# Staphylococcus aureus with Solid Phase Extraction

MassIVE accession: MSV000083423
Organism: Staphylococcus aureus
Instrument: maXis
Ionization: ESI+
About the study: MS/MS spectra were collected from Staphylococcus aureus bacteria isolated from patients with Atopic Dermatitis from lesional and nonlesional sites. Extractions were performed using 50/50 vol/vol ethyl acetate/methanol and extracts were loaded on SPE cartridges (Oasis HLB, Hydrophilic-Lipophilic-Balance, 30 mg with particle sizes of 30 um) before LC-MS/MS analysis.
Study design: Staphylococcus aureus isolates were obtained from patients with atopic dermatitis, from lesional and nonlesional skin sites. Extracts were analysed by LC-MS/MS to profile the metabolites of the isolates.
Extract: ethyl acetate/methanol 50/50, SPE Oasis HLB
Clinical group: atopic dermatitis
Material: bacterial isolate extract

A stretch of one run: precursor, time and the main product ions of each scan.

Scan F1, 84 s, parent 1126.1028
188.0718;0.43
189.0749;0.09
190.1774;0.02
202.0700;0.05
205.0946;1.00
206.1022;0.08
209.0824;0.05
291.0847;0.05
301.1443;0.03
454.9284;0.04
524.8879;0.04
565.9433;0.05
656.8754;0.02
677.9481;0.04
782.8970;0.07
789.9767;0.04
849.9303;0.04
869.2527;0.02
922.0046;0.26
922.9999;0.03
924.0199;0.04
943.9320;0.04
944.0359;0.02
980.0029;0.04
1060.6250;0.08

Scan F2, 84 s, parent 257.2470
89.0601;1.00
103.0730;0.90
109.1003;0.87
137.0565;0.98
137.1295;0.73
197.1276;0.46
209.1914;0.97
220.2096;0.85
234.9510;0.42

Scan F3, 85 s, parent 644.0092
266.8064;0.08
281.7941;0.04
337.8374;0.05
393.9658;0.08
394.9409;0.11
494.0951;0.08
586.1864;0.07
613.5835;0.04
642.0399;0.03
644.0104;1.00

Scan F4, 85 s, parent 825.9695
151.8537;0.07
188.0720;0.05
229.9240;0.12
232.9161;0.06
244.8902;0.08
245.8807;0.12
245.9420;0.07
248.9143;0.08
265.8582;0.08
295.8919;0.08
299.9199;0.07
321.9260;0.10
337.8897;0.12
399.9135;0.05
431.9579;0.06
453.0380;0.06
466.9738;0.05
467.9326;0.07
507.8995;0.05
508.9865;0.07
556.7783;0.06
581.9274;0.24
582.9229;0.09
680.4561;0.07
693.9492;0.08
695.9432;0.10
822.0278;0.06
825.9684;1.00

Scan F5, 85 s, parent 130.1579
86.1004;0.18
112.1156;0.24
130.1591;1.00

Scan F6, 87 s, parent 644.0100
306.9749;0.05
356.9461;0.06
387.0386;0.05
392.1246;0.07
562.0164;0.05
611.1654;0.06
640.9686;0.10
644.0023;1.00

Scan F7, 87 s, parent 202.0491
87.0266;0.66
115.9745;0.72
159.9679;1.00
182.0397;0.87

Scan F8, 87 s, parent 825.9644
155.9786;0.05
245.8930;0.13
263.9066;0.09
266.8741;0.04
277.0572;0.04
314.9052;0.04
331.9769;0.05
335.8672;0.05
337.9108;0.09
357.9120;0.07
433.1554;0.05
451.9112;0.07
469.7418;0.05
469.9320;0.16
470.3900;0.04
472.8982;0.04
494.1556;0.06
543.9427;0.05
553.9346;0.05
579.9210;0.09
581.9376;0.15
649.0637;0.06
693.9391;0.09
694.6527;0.04
695.5720;0.05
711.9410;0.08
789.9935;0.04
825.9692;1.00

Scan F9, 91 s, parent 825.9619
227.1098;0.04
227.9243;0.04
232.9219;0.04
245.8793;0.04
263.8953;0.06
286.8873;0.05
287.8954;0.07
297.9150;0.04
335.8976;0.07
345.9470;0.04
356.7393;0.05
431.9514;0.05
447.9144;0.04
469.9198;0.04
503.9325;0.04
520.7280;0.04
561.9205;0.04
561.9774;0.06
581.7899;0.04
582.9198;0.05
656.7300;0.05
673.9615;0.04
675.9840;0.05
693.9474;0.17
791.0205;0.04
822.0130;0.05
824.0345;0.05
825.9673;1.00

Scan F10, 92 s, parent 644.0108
217.0833;0.09
261.9038;0.06
289.9931;0.08
386.7341;0.06
413.2544;0.10
546.1088;0.08
600.1234;0.06
644.0126;1.00

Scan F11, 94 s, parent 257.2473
95.0873;0.08
101.0619;0.08
117.0903;0.10
121.1017;0.09
178.1668;0.02
181.1547;0.07
185.1325;0.06
198.1984;0.08
239.2429;0.06
257.2502;1.00

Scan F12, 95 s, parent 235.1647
192.9795;0.14
193.1306;0.18
229.9932;0.19
235.1674;1.00

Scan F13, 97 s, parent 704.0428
276.1084;0.19
333.0636;0.14
485.1316;0.07
644.0200;1.00
644.9799;0.08
645.0389;0.52
646.0084;0.05

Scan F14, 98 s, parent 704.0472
219.1239;0.12
321.2065;0.10
339.2225;0.07
408.2545;0.11
417.1749;0.09
602.0247;0.08
622.8851;0.09
643.7944;0.09
643.9216;0.11
644.0080;1.00
657.9746;0.08

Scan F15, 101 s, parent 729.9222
154.9940;0.11
201.1987;0.05
259.8643;0.07
261.8615;0.12
264.8707;0.04
279.8796;0.13
282.8506;0.08
301.2343;0.03
315.9174;0.16
323.9078;0.10
334.9958;0.09
337.8936;0.06
341.9123;0.10
345.3052;0.09
373.8801;0.05
376.8632;0.10
413.2511;0.10
453.2415;0.11
485.8907;0.14
597.9003;0.11
615.9209;0.09
622.0089;0.08
644.0176;0.07
726.9548;0.05
729.9275;1.00

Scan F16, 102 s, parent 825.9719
209.1202;0.05
212.9422;0.05
228.8934;0.05
229.9243;0.04
245.8911;0.09
254.9178;0.06
263.9216;0.11
265.9230;0.04
308.0056;0.04
321.9337;0.05
357.8810;0.05
359.9248;0.05
361.0119;0.05
445.9055;0.05
449.9134;0.04
469.9308;0.04
490.8875;0.04
492.7453;0.06
541.0300;0.05
546.1732;0.04
565.9872;0.05
602.0067;0.05
693.9579;0.08
695.9197;0.06
711.9716;0.05
731.9666;0.04
814.0530;0.06
825.9647;1.00

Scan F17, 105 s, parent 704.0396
223.7789;0.05
330.9846;0.15
390.0151;0.10
488.9756;0.10
644.0084;1.00
644.9952;0.15
646.0372;0.11
648.7791;0.04
683.8200;0.12

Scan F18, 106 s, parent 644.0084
259.0062;0.44
303.1185;0.27
327.8897;0.85
361.1773;0.66
383.1747;0.71
403.0168;0.31
455.1331;0.64
552.8058;1.00

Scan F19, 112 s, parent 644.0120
289.9416;0.06
335.0732;0.13
339.2188;0.19
358.2474;0.10
363.1287;0.15
366.1913;0.12
644.0199;1.00

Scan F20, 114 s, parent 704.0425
129.1651;0.05
254.1073;0.16
294.0018;0.10
344.2144;0.13
395.0101;0.11
428.8105;0.19
428.9923;0.18
442.7886;0.19
544.7037;0.10
600.8665;0.18
643.8539;0.11
644.0110;1.00
645.0198;0.52
661.1007;0.11
674.9029;0.10

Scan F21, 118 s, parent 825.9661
195.8547;0.04
227.9216;0.06
229.9118;0.05
245.8918;0.04
255.9269;0.03
337.9212;0.04
357.2341;0.05
357.9102;0.05
396.9232;0.03
403.9096;0.04
407.0123;0.03
418.9109;0.06
447.9133;0.04
449.9345;0.04
451.9127;0.04
454.9046;0.03
469.9236;0.05
471.9237;0.04
472.9084;0.06
529.1113;0.04
565.9705;0.03
581.8997;0.04
583.9039;0.04
589.4156;0.04
643.9938;0.04
693.9550;0.10
823.0154;0.04
825.9623;1.00

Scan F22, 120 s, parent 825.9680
203.9267;0.05
229.9208;0.13
230.9315;0.12
245.8920;0.12
263.8884;0.07
277.9041;0.09
335.9046;0.09
338.8790;0.06
339.9006;0.04
353.7963;0.06
357.9221;0.11
450.9208;0.04
451.9383;0.08
469.9019;0.07
480.9550;0.09
539.9351;0.05
566.7029;0.05
581.9093;0.10
581.9540;0.12
583.9183;0.07
599.8591;0.08
622.0261;0.04
638.0874;0.05
693.9385;0.17
694.9701;0.08
711.9749;0.05
797.8203;0.05
825.9600;1.00

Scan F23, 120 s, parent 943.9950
373.9884;0.03
375.1675;0.05
413.0000;0.07
422.9055;0.03
522.2173;0.02
528.8636;0.07
581.2790;0.03
585.1770;0.08
686.3074;0.03
717.9597;0.04
748.5301;0.03
769.8876;0.03
772.2292;0.04
789.9891;0.04
893.2098;0.05
943.9934;1.00

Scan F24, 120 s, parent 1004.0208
226.9083;0.11
283.0938;0.07
454.0933;0.05
468.4997;0.04
499.9226;0.06
533.8066;0.04
542.0479;0.12
545.2142;0.07
548.9824;0.10
570.2239;0.04
595.1732;0.07
614.8523;0.10
693.2343;0.05
710.2931;0.12
742.3967;0.10
743.8956;0.12
749.7599;0.07
790.9755;0.05
891.1642;0.07
907.3464;0.06
931.6897;0.05
943.7756;0.08
943.8578;0.10
943.9235;0.07
943.9855;1.00
944.9775;0.26
945.9019;0.07
945.9787;0.09

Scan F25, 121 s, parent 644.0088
115.0345;0.07
220.0513;0.10
299.0615;0.11
421.2203;0.09
475.9992;0.08
555.7090;0.09
601.8449;0.05
644.0141;1.00

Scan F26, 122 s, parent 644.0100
258.0506;0.05
317.2244;0.14
372.2545;0.08
384.1943;0.07
386.1049;0.09
454.9208;0.05
515.0758;0.05
515.9589;0.07
626.2457;0.07
644.0094;1.00

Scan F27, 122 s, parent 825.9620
175.9905;0.04
179.9557;0.05
234.1142;0.04
243.8804;0.07
243.9001;0.05
245.8913;0.11
262.8878;0.05
263.8983;0.08
266.8769;0.06
319.9420;0.04
320.2006;0.04
337.8982;0.06
428.0933;0.04
429.9141;0.05
449.9263;0.05
469.9126;0.06
489.9275;0.05
521.1686;0.04
545.9460;0.04
581.9171;0.07
583.9429;0.06
602.9883;0.04
615.9103;0.04
677.9425;0.06
684.3337;0.04
693.9531;0.13
789.9664;0.05
825.9648;1.00

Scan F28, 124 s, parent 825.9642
164.9294;0.06
236.9666;0.08
245.8958;0.05
252.8884;0.08
252.9319;0.05
263.9113;0.13
317.8769;0.05
317.9098;0.06
333.9195;0.06
337.8993;0.16
355.9112;0.06
357.9019;0.16
411.9333;0.08
431.9272;0.07
447.9116;0.07
449.9258;0.06
469.9152;0.12
471.9146;0.06
472.9117;0.06
559.9463;0.05
561.9242;0.07
581.9360;0.18
583.9359;0.06
693.9441;0.09
694.9560;0.10
695.9576;0.05
780.2621;0.05
825.9681;1.00

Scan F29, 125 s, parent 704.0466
149.0516;0.12
333.2702;0.06
387.9217;0.08
415.8269;0.07
418.9038;0.08
423.1413;0.14
428.0446;0.11
604.0272;0.11
644.0062;1.00
644.0937;0.04
645.0122;0.06
686.9409;0.06

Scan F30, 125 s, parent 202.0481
95.0480;0.17
106.0464;0.14
161.1034;0.11
202.0459;1.00

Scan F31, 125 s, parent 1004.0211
229.9266;0.08
321.9029;0.04
335.1380;0.09
354.0924;0.05
384.8844;0.08
436.0746;0.09
511.9192;0.11
644.0083;0.08
751.2312;0.05
922.0364;0.04
927.6104;0.03
932.3044;0.05
940.2690;0.06
941.0472;0.05
943.8549;0.08
943.9056;0.14
943.9826;1.00
944.9841;0.15
945.0534;0.06
945.4722;0.05
945.9897;0.10

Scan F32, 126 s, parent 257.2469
84.0790;0.10
121.1016;0.15
197.1813;0.10
198.0976;0.14
237.2283;0.11
257.2496;1.00

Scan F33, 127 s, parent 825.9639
175.9847;0.06
178.9737;0.06
228.0851;0.06
238.9614;0.05
245.8906;0.16
245.9479;0.06
253.0609;0.05
254.9295;0.07
263.9026;0.11
264.8941;0.06
266.8815;0.08
308.9612;0.08
315.8982;0.06
317.8951;0.10
320.8573;0.06
335.9036;0.09
337.9051;0.04
436.2433;0.05
451.1254;0.09
472.9356;0.04
561.9166;0.05
563.9561;0.05
581.9462;0.18
583.9351;0.07
693.9349;0.10
711.9675;0.05
823.0194;0.07
825.9655;1.00

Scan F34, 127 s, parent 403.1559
136.0567;0.19
164.9702;0.10
199.0547;0.10
244.1122;0.11
258.1392;0.09
261.1257;0.17
271.1068;0.20
301.2059;0.11
317.1333;0.04
319.2224;0.06
332.9290;0.10
345.1866;0.11
403.1599;1.00

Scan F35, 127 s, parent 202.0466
138.9708;0.09
156.9809;0.12
165.0834;0.05
202.0466;1.00

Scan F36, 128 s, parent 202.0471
126.9677;0.04
148.0102;0.22
156.0733;0.16
161.1301;0.15
202.0446;1.00

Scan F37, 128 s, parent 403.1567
244.1406;0.10
273.0955;0.09
299.1964;0.12
300.2133;0.05
326.2014;0.08
375.2560;0.10
380.1210;0.10
381.1992;0.10
387.3146;0.08
403.1541;1.00

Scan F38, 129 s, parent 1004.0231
195.0085;0.08
245.8994;0.13
346.1848;0.06
439.3032;0.06
488.8072;0.07
522.7302;0.08
524.1278;0.07
532.9589;0.05
543.1487;0.06
585.2367;0.02
610.9926;0.03
652.8644;0.03
700.9174;0.02
769.3868;0.06
901.3039;0.05
909.0803;0.08
921.9988;0.04
943.9236;0.14
943.9856;1.00
944.9663;0.20
945.0125;0.17
945.9980;0.07
946.1852;0.06

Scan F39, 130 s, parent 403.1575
136.0418;0.11
136.0592;0.23
200.9725;0.13
244.1104;0.05
245.1347;0.15
266.1379;0.11
272.1955;0.09
281.1946;0.12
287.0549;0.07
321.2151;0.10
322.1223;0.12
346.8513;0.07
349.9275;0.10
401.2637;0.10
403.1553;1.00

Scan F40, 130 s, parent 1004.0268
177.0485;0.17
281.1297;0.05
310.1176;0.14
621.9149;0.06
637.3113;0.09
648.6978;0.13
655.0062;0.17
659.9974;0.15
682.2415;0.13
742.7053;0.11
762.9951;0.13
830.7956;0.12
885.3532;0.10
901.9707;0.15
943.8525;0.10
943.9955;1.00
944.9738;0.36
945.0141;0.34
945.9870;0.07

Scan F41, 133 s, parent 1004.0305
84.9122;0.08
142.9466;0.14
230.9350;0.13
257.1309;0.12
424.9823;0.11
438.9519;0.07
644.0264;0.04
674.1739;0.10
761.3109;0.08
796.1377;0.08
857.8401;0.06
869.7119;0.07
876.6107;0.06
922.0016;0.05
928.6086;0.04
943.9911;1.00
944.9570;0.04
945.0062;0.26
945.9467;0.08
946.0066;0.10

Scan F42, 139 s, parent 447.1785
152.8855;0.86
162.0973;0.70
231.1299;0.64
234.1033;0.94
296.1656;0.61
311.0130;0.45
311.1837;0.58
342.2099;0.67
382.9277;0.55
390.0049;0.57
445.1684;1.00

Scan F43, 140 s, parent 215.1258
114.9219;0.26
137.0007;0.33
173.9569;0.17
215.1255;1.00

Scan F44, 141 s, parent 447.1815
99.9750;0.12
155.0782;0.08
175.1159;0.10
201.1234;0.12
250.1631;0.07
257.0999;0.07
258.9773;0.09
296.1719;0.09
306.1367;0.10
359.2510;0.07
425.2175;0.10
447.1828;1.00

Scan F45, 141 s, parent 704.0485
208.1004;0.15
292.0013;0.27
394.3008;0.16
472.9943;0.18
486.7978;0.06
626.2230;0.24
643.8863;0.21
643.9368;0.14
644.0090;1.00
645.0226;0.10
668.2829;0.10
686.3465;0.05
701.4259;0.18

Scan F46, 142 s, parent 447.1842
106.0482;0.17
171.1097;0.15
182.1002;0.07
209.0907;0.09
245.1447;0.08
267.1117;0.03
284.9212;0.06
308.1594;0.08
316.2074;0.04
325.1981;0.12
371.8297;0.05
386.9375;0.12
388.9219;0.10
410.2401;0.07
445.1713;0.05
447.1874;1.00

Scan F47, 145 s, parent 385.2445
101.0760;0.26
102.0572;0.24
128.0937;0.16
155.0845;0.29
167.0687;0.20
169.1305;0.19
183.1539;0.17
215.1091;0.14
215.1370;1.00
216.1402;0.38
217.1190;0.15
220.1254;0.24
226.1525;0.23
229.1591;0.17
235.1158;0.15
243.1487;0.16
255.1126;0.18
266.1190;0.53
268.1622;0.24
269.1307;0.21
272.1605;0.50
273.1628;0.17
296.1713;0.15
308.2059;0.17
319.0401;0.16
339.2361;0.29
363.1842;0.18
373.1761;0.19

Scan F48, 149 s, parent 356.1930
189.1032;0.07
208.0271;0.09
211.1412;0.03
218.0863;0.07
225.0868;0.11
268.1551;0.06
271.1074;0.07
271.1395;0.09
273.0972;0.12
294.9372;0.07
339.2147;0.08
356.1937;1.00

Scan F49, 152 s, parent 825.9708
226.9072;0.05
249.9273;0.05
259.9483;0.07
263.9021;0.10
264.8794;0.05
299.8852;0.06
300.0089;0.06
306.9003;0.06
313.9015;0.05
315.8935;0.07
335.9147;0.05
366.9470;0.06
377.9245;0.05
443.9856;0.05
451.8753;0.06
451.9112;0.05
453.9531;0.04
469.9148;0.09
482.9759;0.05
528.9601;0.06
565.9362;0.05
581.9347;0.10
652.0034;0.05
693.8702;0.06
693.9805;0.05
755.0545;0.04
822.0045;0.08
825.9681;1.00

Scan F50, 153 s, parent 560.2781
119.0329;0.12
169.1000;0.25
217.1271;0.19
218.1409;0.09
227.0991;0.09
243.1214;0.08
245.1133;1.00
316.1594;0.08
350.0917;0.04
371.1109;0.10
392.1549;0.08
393.1838;0.11
394.1785;0.06
413.2254;0.05
426.9493;0.07
457.1199;0.07
477.1419;0.04
542.2600;0.06

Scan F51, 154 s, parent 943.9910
299.9272;0.03
336.9756;0.03
369.1965;0.04
406.1807;0.04
453.9149;0.03
483.2465;0.02
491.1494;0.06
496.2588;0.03
496.8234;0.03
504.7524;0.03
523.1346;0.02
564.6512;0.04
623.2824;0.01
656.9097;0.02
666.0161;0.03
694.9368;0.04
696.1284;0.02
710.3743;0.03
730.3622;0.03
731.3831;0.03
819.0621;0.05
823.9906;0.02
826.4094;0.01
856.3391;0.03
867.9348;0.03
909.3705;0.02
920.9458;0.04
943.9933;1.00
